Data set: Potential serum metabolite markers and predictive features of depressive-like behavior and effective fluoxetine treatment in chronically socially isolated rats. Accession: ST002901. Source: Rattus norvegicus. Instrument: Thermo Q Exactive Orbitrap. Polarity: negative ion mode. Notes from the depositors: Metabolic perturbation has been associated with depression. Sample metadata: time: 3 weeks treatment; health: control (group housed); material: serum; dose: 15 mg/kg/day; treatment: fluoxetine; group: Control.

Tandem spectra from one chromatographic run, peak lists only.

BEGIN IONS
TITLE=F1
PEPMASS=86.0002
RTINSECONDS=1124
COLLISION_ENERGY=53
86.0002 999
70.7726 430
60.0461 442
END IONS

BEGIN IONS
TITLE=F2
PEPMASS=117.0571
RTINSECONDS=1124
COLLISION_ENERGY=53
117.0571 446
99.9269 999
90.8691 316
73.0298 444
71.0504 526
END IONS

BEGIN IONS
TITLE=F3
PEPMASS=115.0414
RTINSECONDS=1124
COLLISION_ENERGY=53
108.7952 936
70.3944 999
66.7399 847
53.3875 855
END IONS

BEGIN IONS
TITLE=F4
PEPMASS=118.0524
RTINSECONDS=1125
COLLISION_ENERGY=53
74.0248 999
65.5905 905
51.6073 804
50.6064 941
END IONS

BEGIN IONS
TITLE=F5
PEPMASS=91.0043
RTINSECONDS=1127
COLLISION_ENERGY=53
72.4965 999
54.3856 947
53.1805 866
52.3690 930
END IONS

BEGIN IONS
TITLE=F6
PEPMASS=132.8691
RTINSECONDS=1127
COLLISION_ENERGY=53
132.8690 999
70.6578 45
END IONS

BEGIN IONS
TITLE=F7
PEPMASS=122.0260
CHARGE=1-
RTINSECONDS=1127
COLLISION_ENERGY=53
122.0260 999
94.0308 998
70.8943 401
66.0350 886
61.9884 557
57.9754 406
END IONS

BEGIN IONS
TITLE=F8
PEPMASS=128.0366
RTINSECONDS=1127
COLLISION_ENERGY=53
128.0364 737
99.0477 999
91.9760 543
51.7835 420
50.1940 386
END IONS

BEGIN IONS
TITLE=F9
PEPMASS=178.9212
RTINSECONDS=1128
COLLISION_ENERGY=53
104.9910 999
93.1505 806
77.0528 771
74.8104 746
58.4528 662
END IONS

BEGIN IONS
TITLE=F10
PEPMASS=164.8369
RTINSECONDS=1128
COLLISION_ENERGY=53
158.0103 975
114.4062 968
91.1948 963
89.4429 999
59.1503 746
END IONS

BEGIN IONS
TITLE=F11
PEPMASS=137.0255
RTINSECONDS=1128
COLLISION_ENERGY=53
137.0259 260
93.0355 999
50.0126 214
END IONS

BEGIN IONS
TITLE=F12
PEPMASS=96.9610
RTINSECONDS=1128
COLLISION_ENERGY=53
96.9611 999
79.9578 278
78.9595 630
75.0164 91
END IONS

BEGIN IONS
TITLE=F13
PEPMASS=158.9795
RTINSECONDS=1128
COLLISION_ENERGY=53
111.1380 999
102.9905 957
84.4699 879
81.5382 909
52.4311 733
50.1378 804
END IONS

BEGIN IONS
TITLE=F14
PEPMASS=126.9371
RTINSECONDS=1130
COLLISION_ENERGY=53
114.2650 187
100.1917 190
91.3386 178
89.5034 182
82.9467 999
77.7082 141
74.4771 187
72.7571 161
50.2314 138
END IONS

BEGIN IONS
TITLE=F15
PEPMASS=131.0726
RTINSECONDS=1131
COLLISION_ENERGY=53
85.0669 999
82.7640 715
76.5455 630
69.1303 611
68.5713 824
67.9912 628
66.3620 581
61.2407 532
53.3989 590
50.2906 543
END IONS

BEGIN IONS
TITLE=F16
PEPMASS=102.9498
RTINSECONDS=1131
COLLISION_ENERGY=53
73.0295 353
59.0137 999
57.0345 291
53.9408 142
END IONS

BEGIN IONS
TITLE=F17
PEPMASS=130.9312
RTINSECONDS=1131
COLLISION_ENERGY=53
96.1181 849
72.2729 953
69.6310 999
66.3582 792
57.8297 722
56.6514 723
51.6729 687
50.9997 718
END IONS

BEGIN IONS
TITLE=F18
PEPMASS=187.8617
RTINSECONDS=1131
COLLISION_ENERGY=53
91.9761 937
61.9882 999
60.3950 527
60.1611 541
56.6134 518
56.1595 526
END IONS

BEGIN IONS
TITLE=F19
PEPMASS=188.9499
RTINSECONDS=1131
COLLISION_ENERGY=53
73.9291 999
72.8580 843
67.5998 758
63.3643 999
60.3629 820
60.2607 786
57.9015 770
56.1261 754
53.0230 710
50.7156 808
END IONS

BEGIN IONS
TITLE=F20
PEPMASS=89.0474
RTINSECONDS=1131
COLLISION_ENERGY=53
87.0095 568
72.9932 242
71.0140 999
END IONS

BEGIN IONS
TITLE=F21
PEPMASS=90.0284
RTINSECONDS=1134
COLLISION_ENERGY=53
90.0285 999
83.2218 57
END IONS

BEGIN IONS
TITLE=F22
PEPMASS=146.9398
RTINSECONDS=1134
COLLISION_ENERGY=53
110.9791 37
102.9503 67
89.0250 74
87.9259 76
61.9883 999
55.9227 33
END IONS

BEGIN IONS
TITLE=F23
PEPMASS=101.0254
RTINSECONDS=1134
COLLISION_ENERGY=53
101.0255 999
83.2334 821
79.8187 823
67.3536 722
63.8948 664
62.0253 760
59.1698 749
END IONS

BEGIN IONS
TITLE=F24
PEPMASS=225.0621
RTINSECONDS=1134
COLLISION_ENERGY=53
189.6902 776
163.9447 814
90.4159 799
89.0250 999
74.6436 789
56.1530 713
55.6272 681
52.0943 659
50.3274 639
END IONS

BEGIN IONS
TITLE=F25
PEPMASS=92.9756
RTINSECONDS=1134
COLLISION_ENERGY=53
53.0634 999
END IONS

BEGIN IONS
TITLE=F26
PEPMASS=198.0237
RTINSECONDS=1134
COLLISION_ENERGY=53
184.2337 791
98.1127 643
78.9699 572
61.9884 999
END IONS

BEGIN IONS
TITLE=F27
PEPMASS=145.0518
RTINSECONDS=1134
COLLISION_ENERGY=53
142.6470 820
133.9447 945
102.6465 851
94.8229 803
92.4085 857
91.9752 999
88.2568 814
87.0095 878
62.0968 733
59.5937 650
55.8698 764
51.8506 654
END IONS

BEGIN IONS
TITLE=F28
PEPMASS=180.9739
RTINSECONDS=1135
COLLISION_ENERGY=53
175.3340 963
129.7767 937
106.0486 999
102.6908 945
66.0379 973
END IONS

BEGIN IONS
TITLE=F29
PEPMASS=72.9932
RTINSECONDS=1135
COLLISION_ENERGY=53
65.3454 999
60.5798 855
60.0064 796
END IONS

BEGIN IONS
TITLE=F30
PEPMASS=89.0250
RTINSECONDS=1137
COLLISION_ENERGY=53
89.0251 999
87.0094 23
71.0140 32
END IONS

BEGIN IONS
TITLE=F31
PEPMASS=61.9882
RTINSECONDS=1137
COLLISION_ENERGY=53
61.9883 999
END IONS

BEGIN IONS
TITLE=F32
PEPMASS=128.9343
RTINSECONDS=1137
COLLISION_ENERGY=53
84.9438 999
68.8823 377
67.5739 321
51.9661 320
END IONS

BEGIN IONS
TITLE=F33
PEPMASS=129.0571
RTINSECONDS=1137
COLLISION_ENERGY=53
113.1584 373
84.9437 999
82.1070 332
80.3063 360
78.0129 356
75.3873 333
END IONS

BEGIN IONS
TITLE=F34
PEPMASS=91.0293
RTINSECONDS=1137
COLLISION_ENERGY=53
91.0297 999
85.3486 273
73.9421 257
61.9676 264
55.8583 235
END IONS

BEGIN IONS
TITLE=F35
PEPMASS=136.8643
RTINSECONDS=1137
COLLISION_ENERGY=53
136.8638 999
93.0355 914
66.7500 133
END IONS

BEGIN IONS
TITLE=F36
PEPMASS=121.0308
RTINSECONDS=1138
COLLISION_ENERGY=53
121.0308 999
108.0229 185
86.3301 127
86.1513 105
61.9713 110
55.6715 106
52.1795 127
END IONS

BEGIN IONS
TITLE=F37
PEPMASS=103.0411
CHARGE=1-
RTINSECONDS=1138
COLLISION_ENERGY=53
91.7044 999
74.5049 984
65.4570 732
59.0137 921
57.8859 700
55.1244 659
END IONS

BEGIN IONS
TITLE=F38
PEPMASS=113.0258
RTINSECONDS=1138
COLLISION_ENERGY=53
102.3128 33
89.3013 35
85.0297 36
75.5497 31
68.9958 999
64.3458 30
END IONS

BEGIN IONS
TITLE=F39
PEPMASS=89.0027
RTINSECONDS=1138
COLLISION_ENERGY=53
87.0093 877
72.9931 188
71.0139 999
END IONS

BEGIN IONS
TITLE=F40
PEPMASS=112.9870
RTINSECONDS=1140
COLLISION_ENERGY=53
91.9750 25
68.9958 999
58.6374 26
55.1942 21
END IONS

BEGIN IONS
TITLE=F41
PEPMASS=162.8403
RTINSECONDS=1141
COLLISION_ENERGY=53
162.8402 999
86.0426 337
67.2928 256
59.4275 240
56.4533 229
53.1705 239
END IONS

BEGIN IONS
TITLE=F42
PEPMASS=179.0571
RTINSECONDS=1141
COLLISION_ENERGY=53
154.6003 597
154.5621 645
125.6695 737
122.8955 999
90.7256 613
77.2592 596
57.9755 990
END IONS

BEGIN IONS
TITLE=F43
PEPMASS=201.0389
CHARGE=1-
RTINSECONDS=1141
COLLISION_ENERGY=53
153.8006 237
144.5513 222
89.0252 999
72.1966 192
61.8651 229
56.9873 181
54.0246 203
END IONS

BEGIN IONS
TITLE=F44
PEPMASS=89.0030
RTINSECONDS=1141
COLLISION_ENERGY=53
87.0093 678
71.0139 999
END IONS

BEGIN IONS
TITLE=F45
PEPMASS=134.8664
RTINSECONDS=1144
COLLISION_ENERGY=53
134.8667 999
82.1330 68
79.0635 58
71.4146 51
END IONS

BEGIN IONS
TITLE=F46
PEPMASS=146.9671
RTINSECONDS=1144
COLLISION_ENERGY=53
122.9211 47
102.9498 81
89.0249 108
87.9261 103
80.9372 47
61.9882 999
58.9590 47
58.0798 48
END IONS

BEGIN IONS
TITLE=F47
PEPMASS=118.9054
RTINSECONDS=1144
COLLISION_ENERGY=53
112.0399 882
105.2570 883
101.6847 807
67.8380 999
END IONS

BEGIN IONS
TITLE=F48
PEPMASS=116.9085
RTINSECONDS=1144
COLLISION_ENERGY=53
99.9269 999
73.0292 284
71.0504 333
END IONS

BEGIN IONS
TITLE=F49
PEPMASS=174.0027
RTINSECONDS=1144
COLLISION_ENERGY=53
154.0383 53
126.0599 49
117.9788 54
61.9883 999
56.9779 46
54.0288 40
50.9588 40
END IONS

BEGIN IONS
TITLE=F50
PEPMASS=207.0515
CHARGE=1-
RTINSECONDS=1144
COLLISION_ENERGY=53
148.0437 997
124.3659 920
108.8361 855
107.2784 999
101.2322 944
96.4520 927
68.5043 837
65.2582 846
57.8726 818
53.2114 697
END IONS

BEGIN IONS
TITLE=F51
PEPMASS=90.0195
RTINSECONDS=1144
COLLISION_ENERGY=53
75.8904 999
55.9315 849
END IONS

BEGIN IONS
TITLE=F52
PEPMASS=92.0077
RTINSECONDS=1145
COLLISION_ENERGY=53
87.6082 999
74.0242 986
73.3867 980
60.0383 862
51.5511 797
END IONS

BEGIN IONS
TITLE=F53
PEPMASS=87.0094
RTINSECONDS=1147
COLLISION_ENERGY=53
87.0093 999
77.2851 153
69.7082 176
59.6701 157
END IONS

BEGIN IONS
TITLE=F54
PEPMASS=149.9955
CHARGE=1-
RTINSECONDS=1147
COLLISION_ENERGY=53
149.9956 999
142.0580 901
101.0103 823
68.0842 755
END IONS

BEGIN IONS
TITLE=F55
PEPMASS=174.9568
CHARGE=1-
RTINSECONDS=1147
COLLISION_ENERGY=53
146.9626 999
125.8667 180
118.9676 930
102.9260 173
91.9754 190
90.9721 589
68.0561 156
61.9883 250
END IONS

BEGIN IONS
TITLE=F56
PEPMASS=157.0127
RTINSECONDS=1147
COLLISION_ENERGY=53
136.9560 214
124.8595 217
122.3031 216
109.7497 207
108.7577 219
102.4907 215
89.0251 999
77.7246 220
END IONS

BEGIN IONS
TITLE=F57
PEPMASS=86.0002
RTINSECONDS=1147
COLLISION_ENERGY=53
86.0002 999
END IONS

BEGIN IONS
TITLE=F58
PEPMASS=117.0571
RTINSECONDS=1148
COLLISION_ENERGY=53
117.0568 601
99.9269 999
73.0298 652
71.0502 433
END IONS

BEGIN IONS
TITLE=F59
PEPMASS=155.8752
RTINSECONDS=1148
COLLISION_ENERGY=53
155.8755 249
111.4465 113
94.5713 94
57.9755 999
END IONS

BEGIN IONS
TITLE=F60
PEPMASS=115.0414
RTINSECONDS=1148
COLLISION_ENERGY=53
97.9216 999
57.1278 810
53.3364 816
END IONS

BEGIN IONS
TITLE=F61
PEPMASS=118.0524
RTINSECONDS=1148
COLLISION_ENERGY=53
100.9276 456
74.0251 999
72.0091 517
67.0469 420
END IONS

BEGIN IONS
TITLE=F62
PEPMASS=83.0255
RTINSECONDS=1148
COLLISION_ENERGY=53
83.0256 999
73.9481 324
69.9436 323
56.0766 312
END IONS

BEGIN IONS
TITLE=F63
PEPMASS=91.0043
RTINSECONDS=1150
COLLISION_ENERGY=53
84.5415 999
80.5421 931
66.9879 908
59.7513 961
END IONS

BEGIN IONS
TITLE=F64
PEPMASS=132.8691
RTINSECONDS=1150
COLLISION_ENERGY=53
132.8691 999
79.5793 59
64.8951 65
54.2249 57
END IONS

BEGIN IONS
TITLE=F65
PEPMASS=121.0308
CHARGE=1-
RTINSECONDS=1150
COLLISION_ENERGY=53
105.1082 397
94.0308 999
67.0866 316
61.9881 490
END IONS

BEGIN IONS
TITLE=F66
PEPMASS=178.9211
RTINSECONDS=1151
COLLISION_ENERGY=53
178.9212 999
106.6751 672
103.5557 729
87.6912 751
68.1744 630
52.2997 537
END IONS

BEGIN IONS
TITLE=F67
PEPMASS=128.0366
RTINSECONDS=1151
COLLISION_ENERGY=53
128.0363 999
99.0474 656
66.2481 423
END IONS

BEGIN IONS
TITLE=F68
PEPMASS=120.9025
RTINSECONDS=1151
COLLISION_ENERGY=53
104.1245 999
90.6396 755
88.3817 909
80.6277 874
75.2039 914
69.1739 715
67.4899 913
67.2747 865
63.4109 718
END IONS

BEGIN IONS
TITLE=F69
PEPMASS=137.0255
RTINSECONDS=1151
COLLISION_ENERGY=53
137.0259 210
117.9765 234
107.8986 194
93.0355 999
END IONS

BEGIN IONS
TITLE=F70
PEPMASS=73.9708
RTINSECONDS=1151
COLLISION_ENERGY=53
70.3220 953
66.7253 999
END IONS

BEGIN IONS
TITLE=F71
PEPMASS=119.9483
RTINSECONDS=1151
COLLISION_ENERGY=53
82.9705 174
77.7578 160
62.6339 160
61.9883 999
58.6184 137
58.5241 145
51.8841 147
END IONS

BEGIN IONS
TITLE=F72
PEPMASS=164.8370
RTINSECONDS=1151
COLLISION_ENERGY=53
91.9753 999
70.8636 633
66.4583 616
63.1562 694
54.5694 712
51.3282 655
END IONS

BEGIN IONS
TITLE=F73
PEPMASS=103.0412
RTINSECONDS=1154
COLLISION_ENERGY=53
103.0412 865
73.0297 593
59.0137 999
58.0593 189
57.0344 555
END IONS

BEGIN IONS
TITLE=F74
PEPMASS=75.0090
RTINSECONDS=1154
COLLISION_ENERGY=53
75.0089 999
70.7462 77
59.1295 69
54.7834 67
END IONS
